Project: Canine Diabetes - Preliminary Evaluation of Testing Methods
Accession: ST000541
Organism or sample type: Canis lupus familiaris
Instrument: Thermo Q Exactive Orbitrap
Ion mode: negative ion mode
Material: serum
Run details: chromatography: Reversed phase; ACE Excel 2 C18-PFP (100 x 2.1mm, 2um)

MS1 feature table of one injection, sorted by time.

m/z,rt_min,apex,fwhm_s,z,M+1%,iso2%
253.1809,11.81,3.2e4,3,-,-,-
313.1655,11.81,3.0e4,5,-,-,-
187.1338,11.84,3.4e4,13,-,-,-
207.1389,11.85,1.4e5,4,-,-,-
241.1445,11.85,6.5e4,11,1,18,-
287.2228,11.85,3.9e4,4,-,-,-
201.9912,11.87,1.4e5,4,1,7,30
477.3220,11.87,5.2e4,3,-,-,-
197.0217,11.88,1.1e5,63,-,-,-
331.2492,11.88,1.1e5,4,-,-,-
307.1550,11.90,8.8e4,3,-,-,-
90.9810,11.90,3.0e4,20,-,-,-
232.9146,11.91,5.3e4,65,-,-,-
248.9603,11.92,1.8e5,124,-,-,-
117.0194,11.92,6.8e4,5,-,-,-
316.9477,11.92,6.1e4,90,-,-,-
401.2938,11.92,3.6e4,3,-,-,-
314.1609,11.96,1.8e5,4,-,-,-
240.0877,11.96,9.6e4,4,-,-,-
197.0819,11.96,5.1e4,4,-,-,-
215.0327,11.97,3.9e5,3,1,6,32
104.9537,11.97,2.7e5,99,-,-,-
225.0615,11.97,2.7e5,44,1,8,-
92.9277,11.97,2.0e5,3,-,-,-
180.8996,11.97,1.4e5,90,-,-,-
94.9247,11.97,1.1e5,3,-,-,-
170.9442,11.97,8.2e4,85,-,-,-
258.9156,11.97,8.0e4,126,-,-,-
96.9599,11.97,6.7e4,3,-,-,-
238.9316,11.97,6.2e4,90,-,-,-
136.9097,11.97,5.7e4,108,-,-,-
71.0132,11.97,5.0e4,124,-,-,-
128.9597,11.97,4.2e4,126,-,-,-
306.9193,11.97,3.4e4,73,-,-,-
257.1758,12.00,1.2e5,4,1,17,-
114.9899,12.00,6.9e4,179,-,-,-
309.1707,12.01,3.6e5,4,1,21,-
201.1497,12.01,4.7e4,4,-,-,-
183.1025,12.01,4.6e4,4,-,-,-
113.0171,12.01,2.8e4,101,-,-,-
